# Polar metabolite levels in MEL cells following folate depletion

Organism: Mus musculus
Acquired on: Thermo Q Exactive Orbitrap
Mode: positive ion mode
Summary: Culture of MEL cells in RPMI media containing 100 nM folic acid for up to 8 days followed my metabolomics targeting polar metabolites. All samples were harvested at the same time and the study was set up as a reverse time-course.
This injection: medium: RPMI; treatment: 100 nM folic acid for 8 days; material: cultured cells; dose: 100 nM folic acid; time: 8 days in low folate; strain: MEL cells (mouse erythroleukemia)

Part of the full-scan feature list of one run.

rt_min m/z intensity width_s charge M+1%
2.63 272.185 5.5e4 4 - -
2.63 342.300 5.4e4 4 - -
2.66 114.111 2.6e5 89 - -
2.66 162.058 1.7e5 25 - -
2.66 305.171 8.9e4 6 - -
2.66 270.315 8.7e4 19 - -
2.66 798.597 8.5e4 18 - -
2.66 260.149 8.1e4 4 - -
2.66 149.013 6.9e4 10 - -
2.66 372.274 5.8e4 4 - -
2.66 296.045 5.7e4 4 - -
2.68 206.139 3.6e5 19 - -
2.68 89.060 2.5e5 13 - -
2.68 663.453 1.6e5 229 - -
2.68 133.086 1.2e5 15 - -
2.68 402.357 1.2e5 44 - -
2.68 272.294 1.1e5 41 - -
2.68 284.331 9.7e4 45 - -
2.68 173.078 9.6e4 12 - -
2.68 906.602 9.2e4 10 - -
2.68 344.243 8.8e4 18 - -
2.68 159.082 8.6e4 7 - -
2.68 297.102 8.5e4 18 - -
2.68 211.180 8.3e4 10 - -
2.68 285.206 7.5e4 4 - -
2.68 723.513 6.6e4 9 - -
2.68 265.118 6.3e4 4 - -
2.68 246.134 6.2e4 9 - -
2.68 314.196 5.6e4 4 - -
2.68 342.191 5.5e4 4 - -
2.68 258.097 5.4e4 6 - -
2.71 188.055 7.0e5 20 - -
2.71 100.076 2.5e5 38 - -
2.71 74.060 1.9e5 13 - -
2.71 800.672 1.1e5 13 - -
2.71 155.118 8.9e4 13 - -
2.71 836.541 8.8e4 6 - -
2.71 232.154 8.6e4 13 - -
2.71 755.575 8.4e4 16 - -
2.71 184.133 7.5e4 15 - -
2.71 156.138 6.9e4 16 - -
2.71 211.200 6.6e4 6 - -
2.71 308.185 6.0e4 4 - -
2.73 85.076 2.7e5 31 - -
2.73 136.062 1.7e5 28 - -
2.73 257.152 8.8e4 3 - -
2.73 856.581 7.7e4 6 - -
2.73 340.211 6.5e4 6 - -
2.73 272.138 6.4e4 4 - -
2.73 349.215 6.1e4 4 - -
2.73 143.081 5.6e4 9 - -
2.73 360.238 5.6e4 4 - -
2.73 276.180 5.6e4 12 - -
2.73 280.162 5.5e4 7 - -
2.76 131.081 4.9e5 15 - -
2.76 308.134 1.3e5 16 - -
2.76 168.113 9.8e4 19 - -
2.76 156.102 8.7e4 10 - -
2.76 112.076 8.6e4 22 - -
2.76 258.170 7.2e4 4 - -
2.76 246.206 5.9e4 10 - -
2.78 176.139 2.1e5 13 - -
2.78 300.092 1.1e5 18 - -
2.78 812.543 8.5e4 7 - -
2.78 336.165 1.4e5 16 - -
2.80 309.086 1.8e5 27 1 31
2.80 112.095 1.2e5 51 - -
2.83 214.253 9.3e4 23 - -
2.83 837.616 9.3e4 6 - -
2.83 728.520 9.2e4 13 - -
2.85 296.098 6.0e5 18 - -
2.85 206.066 3.0e5 12 - -
2.85 217.107 2.3e5 39 - -
2.85 358.201 1.5e5 161 - -
2.85 152.071 1.2e5 22 - -
2.85 116.126 9.7e4 16 - -
2.85 794.566 9.1e4 9 - -
2.85 202.108 9.0e4 9 - -
2.85 141.102 8.2e4 7 - -
2.85 906.602 6.7e4 7 - -
2.85 693.525 5.9e4 6 - -
2.85 306.191 5.9e4 6 - -
2.85 313.089 5.6e4 4 - -
2.88 244.263 2.7e5 38 - -
2.88 252.144 1.6e5 25 - -
2.88 235.117 1.5e5 42 - -
2.88 70.065 1.4e5 28 - -
2.88 286.310 1.4e5 45 - -
2.88 208.154 1.3e5 15 - -
2.88 348.326 1.3e5 32 - -
2.88 142.123 1.2e5 192 - -
2.88 157.097 1.1e5 18 - -
2.88 198.112 1.1e5 53 - -
2.88 648.628 1.1e5 12 - -
2.88 253.191 8.0e4 9 - -
2.88 760.655 7.1e4 7 - -
2.88 273.097 7.1e4 7 - -
2.88 800.671 6.2e4 7 - -
2.88 136.022 6.0e4 6 - -
2.90 304.299 7.6e5 44 1 21
2.90 664.460 1.3e5 276 - -
2.90 752.518 9.5e4 9 - -
2.90 211.180 7.7e4 7 - -
2.90 301.285 6.9e4 6 - -
2.90 318.227 5.6e4 4 - -
2.93 253.128 6.8e4 12 - -
2.95 355.116 7.5e4 175 - -
2.95 193.002 6.4e4 9 - -
2.95 260.149 5.5e4 7 - -
2.98 137.082 1.4e5 10 - -
3.00 187.054 7.2e5 19 - -
3.00 432.387 1.5e5 212 - -
3.00 123.050 1.5e5 12 - -
3.00 314.180 1.1e5 18 - -
3.00 619.162 1.0e5 42 - -
3.00 191.061 7.6e4 9 - -
3.00 306.181 6.7e4 6 - -
3.00 434.334 6.6e4 4 - -
3.00 98.096 6.4e4 9 - -
3.02 275.106 1.6e5 32 - -
3.02 240.143 1.4e5 45 - -
3.02 185.184 1.2e5 34 - -
3.02 256.227 5.5e4 4 - -
3.05 129.075 4.1e5 10 - -
3.05 124.052 2.8e5 10 - -
3.05 174.055 1.6e5 18 - -
3.05 798.633 7.7e4 10 - -
3.05 305.243 7.0e4 23 - -
3.05 390.204 6.2e4 6 - -
3.05 354.285 5.8e4 4 - -
3.05 462.190 5.8e4 9 - -
3.07 140.082 7.2e5 6 - -
3.07 167.093 6.5e5 12 - -
3.07 154.097 4.8e5 6 - -
3.07 163.098 3.2e5 4 - -
3.07 145.097 3.1e5 6 - -
3.07 127.087 3.0e5 6 - -
3.07 125.082 2.9e5 6 - -
3.07 232.118 2.6e5 10 - -
3.07 166.097 2.4e5 6 - -
3.07 428.275 2.3e5 277 - -
3.07 207.124 2.3e5 19 - -
3.07 165.113 2.2e5 20 - -
3.07 168.113 2.2e5 6 - -
3.07 83.060 2.1e5 22 - -
3.07 259.238 1.5e5 150 - -
3.07 246.134 1.5e5 4 - -
3.07 143.082 1.4e5 7 - -
3.07 216.123 1.3e5 10 - -
3.07 252.109 1.3e5 13 - -
3.07 155.081 1.3e5 18 - -
3.07 97.076 1.2e5 16 - -
3.07 204.087 1.1e5 44 - -
3.07 421.318 1.1e5 4 - -
3.07 259.129 1.1e5 7 - -
3.07 228.123 1.0e5 38 - -
3.07 253.128 1.0e5 4 - -
3.07 247.166 9.7e4 40 - -
3.07 450.226 9.6e4 10 - -
3.07 186.196 8.7e4 102 - -
3.07 416.050 8.6e4 165 - -
3.07 310.310 8.4e4 9 - -
3.07 254.160 7.6e4 6 - -
3.07 172.097 7.5e4 28 - -
3.07 262.165 7.4e4 18 - -
3.07 275.233 7.4e4 16 - -
3.07 434.195 6.9e4 13 - -
3.07 275.161 6.5e4 4 - -
3.07 274.201 6.5e4 38 - -
3.10 320.163 6.6e4 29 - -
3.10 155.107 6.5e4 34 - -
3.10 260.149 5.8e4 4 - -
3.12 245.099 1.2e5 16 - -
3.12 261.217 7.4e4 19 - -
3.12 100.076 6.0e4 6 - -
3.12 211.180 5.4e4 6 - -
3.15 223.117 2.9e5 15 - -
3.15 319.128 2.4e5 19 1 22
3.15 233.186 2.1e5 26 - -
3.15 250.093 8.9e4 15 - -
3.15 786.658 7.8e4 9 - -
3.15 143.040 7.7e4 18 - -
3.15 755.538 7.6e4 6 - -
3.15 90.055 6.9e4 10 - -
3.15 97.040 6.9e4 6 - -
3.15 722.510 6.5e4 9 - -
3.15 155.118 6.3e4 9 - -
3.15 648.627 5.6e4 10 - -
3.17 148.097 5.3e5 18 - -
3.17 178.123 3.8e5 85 - -
3.17 246.170 1.4e5 29 - -
3.17 790.620 7.8e4 7 - -
3.17 156.138 7.0e4 21 - -
3.17 70.065 6.1e4 12 - -
3.17 399.027 5.6e4 13 - -
3.22 161.092 2.9e5 19 - -
3.22 188.128 1.1e5 34 - -
3.22 136.022 6.3e4 10 - -
3.22 627.534 5.7e4 6 - -
3.24 144.065 1.5e5 23 - -
3.27 239.175 1.3e5 22 - -
3.27 161.050 1.0e5 16 - -
3.27 257.153 9.7e4 15 - -
3.27 238.180 6.3e4 9 - -
3.27 256.227 5.9e4 7 - -
3.29 259.128 2.1e5 16 - -
3.29 203.139 8.9e4 32 - -
3.29 298.186 7.8e4 37 - -
3.29 206.048 6.3e4 16 - -
3.30 270.154 1.0e5 28 - -
3.32 148.043 1.8e5 21 - -
3.32 157.028 1.5e5 13 - -
3.32 119.081 7.7e4 10 - -
3.32 550.628 6.2e4 12 - -
3.34 281.295 1.3e5 51 - -
3.34 198.055 1.2e5 10 - -
3.34 179.061 1.0e5 9 - -
3.34 130.050 6.1e4 28 - -
3.34 182.077 6.0e4 7 - -
3.34 284.170 5.5e4 16 - -
3.37 139.018 1.3e5 23 - -
3.37 180.044 9.4e4 18 - -
3.37 136.022 6.3e4 19 - -
3.37 721.555 5.9e4 6 - -
3.37 211.169 5.5e4 15 - -
3.41 142.620 1.5e5 32 - -
3.41 136.087 7.3e4 6 - -
3.41 798.634 5.6e4 7 - -
3.44 147.076 3.8e5 21 - -
3.44 284.233 1.5e5 28 - -
3.44 300.091 1.1e5 9 - -
3.44 263.139 8.6e4 32 - -
3.44 302.232 8.2e4 135 - -
3.44 248.237 8.1e4 40 - -
3.44 790.620 6.2e4 9 - -
3.46 171.185 1.1e5 63 - -
3.46 394.134 9.8e4 35 - -
3.46 212.149 7.0e4 26 - -
3.46 233.149 6.8e4 29 - -
3.46 211.200 5.7e4 6 - -
3.49 228.232 2.1e5 60 - -
3.49 210.079 1.6e5 25 - -
3.49 151.012 7.3e4 23 - -
3.49 738.506 7.0e4 18 - -
3.49 429.279 6.2e4 28 - -
3.51 255.137 1.3e5 22 - -
3.51 815.634 7.5e4 20 - -
3.51 836.612 7.5e4 7 - -
3.54 145.097 3.1e5 19 - -
3.54 101.071 1.8e5 4 - -
3.54 137.082 1.4e5 6 - -
3.54 117.066 1.2e5 19 - -
3.54 126.066 8.6e4 9 - -
3.54 246.133 7.4e4 16 - -
3.54 138.102 6.9e4 10 - -
3.54 100.112 6.5e4 29 - -
3.56 378.149 1.1e5 20 - -
3.56 704.579 7.2e4 12 - -
3.56 143.040 6.7e4 7 - -
3.56 180.102 6.1e4 32 - -
3.56 292.175 6.0e4 35 - -
3.59 100.039 6.9e5 15 - -
3.59 137.046 4.3e5 19 - -
3.59 113.034 1.2e5 15 - -
3.59 170.072 1.1e5 12 - -
3.59 70.065 6.9e4 21 - -
3.61 232.154 7.8e5 23 - -
3.61 377.145 6.0e5 22 - -
3.61 283.103 2.5e5 16 1 5
3.61 240.142 8.9e4 15 - -
3.61 114.074 8.2e4 10 - -
3.61 754.571 7.3e4 20 - -
3.61 328.161 7.3e4 13 - -
3.61 835.603 5.7e4 6 - -
3.61 317.113 9.7e4 20 - -
3.63 100.076 6.6e4 7 - -
3.63 112.076 6.0e4 10 - -
3.63 274.055 5.6e4 4 - -
3.66 139.050 5.3e5 25 - -
3.66 121.040 3.9e5 20 - -
3.66 353.120 3.6e5 280 - -
3.66 273.045 1.3e5 12 - -
3.66 167.081 1.2e5 38 - -
3.66 196.077 1.0e5 13 - -
3.66 233.157 1.0e5 18 - -
3.66 154.134 8.3e4 32 - -
3.66 550.628 8.1e4 18 - -
3.66 368.425 6.9e4 110 - -
3.66 692.521 6.4e4 9 - -
3.66 770.564 5.9e4 7 - -
3.66 681.482 5.8e4 6 - -
3.68 229.154 4.0e5 41 - -
3.68 708.511 3.6e5 311 - -
3.68 171.078 1.3e5 13 - -
3.68 570.457 7.7e4 32 - -
3.68 797.622 7.2e4 9 - -
3.68 648.461 6.4e4 9 - -
3.68 399.127 5.7e4 16 - -
3.71 273.070 9.5e4 25 - -
3.73 155.081 1.6e5 31 - -
3.73 134.060 1.1e5 16 - -
3.73 254.160 1.0e5 34 - -
3.73 116.071 9.9e4 51 - -
3.73 731.605 7.7e4 23 - -
3.73 138.066 6.1e4 6 - -
3.76 211.200 7.8e4 16 - -
3.76 143.040 6.1e4 6 - -
3.78 209.102 1.5e5 32 - -
3.78 312.130 9.8e4 20 - -
3.78 279.134 5.8e4 9 - -
3.83 241.093 2.3e5 15 - -
3.83 164.092 2.1e5 12 - -
3.83 304.259 1.5e5 42 1 8
3.83 130.059 1.2e5 23 - -
3.83 257.152 9.3e4 7 - -
3.83 731.541 8.4e4 23 - -
3.83 159.168 7.5e4 62 - -
3.83 343.113 7.3e4 15 - -
3.83 389.239 6.7e4 51 - -
3.83 344.181 6.3e4 15 - -
3.83 272.137 5.8e4 4 - -
3.83 100.076 5.5e4 12 - -
3.85 73.076 6.2e5 6 - -
3.85 112.087 5.2e5 6 - -
3.85 137.082 3.3e5 6 - -
3.85 140.082 3.1e5 13 - -
3.85 125.082 2.0e5 89 - -
3.85 122.071 1.9e5 13 - -
3.85 170.092 1.5e5 6 - -
3.85 274.139 1.4e5 28 - -
3.85 425.931 1.2e5 4 - -
3.85 126.066 1.0e5 6 - -
3.85 144.927 9.4e4 94 - -
3.85 570.457 7.9e4 60 - -
3.85 173.128 7.3e4 35 - -
3.85 203.184 6.5e4 7 - -
3.85 86.060 6.0e4 7 - -
3.85 692.521 5.6e4 9 - -
3.88 238.093 4.4e5 18 - -
3.88 124.039 1.4e5 28 - -
3.88 336.326 1.1e5 112 - -
3.88 157.072 9.0e4 12 - -
3.88 146.081 8.6e4 15 - -
3.88 211.169 7.3e4 31 - -
3.88 550.629 7.0e4 53 - -
3.88 217.064 6.1e4 21 - -
3.88 156.102 6.0e4 21 - -
3.90 431.384 5.1e5 298 - -
3.90 732.588 7.3e4 10 - -
3.90 137.071 6.9e4 12 - -
3.90 287.233 6.4e4 22 - -
3.93 269.161 5.6e4 21 - -
3.95 262.201 1.0e5 17 - -
3.95 136.022 5.6e4 18 - -
3.98 157.170 1.9e5 78 - -
3.98 154.097 6.5e4 6 - -
3.98 218.082 5.6e4 13 - -
3.98 726.541 5.4e4 16 - -
4.00 128.953 2.5e5 117 - -
4.00 242.175 6.0e4 21 - -
4.02 229.097 3.6e5 26 - -
4.02 319.197 1.8e5 40 - -
4.02 245.113 1.6e5 18 - -
4.02 128.071 1.1e5 50 - -
4.02 245.222 1.1e5 130 - -
4.02 180.102 8.7e4 53 - -
4.02 143.040 7.3e4 32 - -
4.02 141.066 7.0e4 32 - -
4.02 151.012 6.8e4 25 - -
4.02 199.049 6.5e4 13 - -
4.02 464.206 6.3e4 51 - -
4.05 257.153 7.8e4 13 - -
4.05 200.128 6.4e4 51 - -
4.05 130.086 6.2e4 10 - -
4.05 172.097 5.9e4 12 - -
4.05 253.979 5.8e4 12 - -
4.07 131.162 6.6e4 37 - -
4.12 251.077 2.2e5 16 - -
4.12 157.097 9.0e4 21 - -
4.12 421.335 5.9e4 76 - -
4.12 148.097 5.5e4 25 - -
4.15 203.103 4.0e5 39 - -
4.15 264.144 2.4e5 44 - -
4.15 296.135 9.6e4 16 - -
4.15 74.060 7.8e4 44 - -
4.15 246.134 7.7e4 67 - -
4.15 190.126 7.0e4 23 - -
4.15 199.049 6.4e4 29 - -
4.15 119.085 6.3e4 26 - -
4.15 471.105 6.1e4 58 - -
4.15 708.544 6.1e4 7 - -
4.15 249.062 5.5e4 12 - -
4.15 188.092 5.5e4 16 - -
4.17 258.108 2.1e5 19 - -
4.17 219.134 7.4e4 45 - -
4.17 158.137 6.8e4 53 - -
4.17 170.118 5.4e4 18 - -
4.22 112.050 1.3e5 28 - -
4.24 85.076 3.2e5 6 - -
4.24 152.057 3.0e5 29 - -
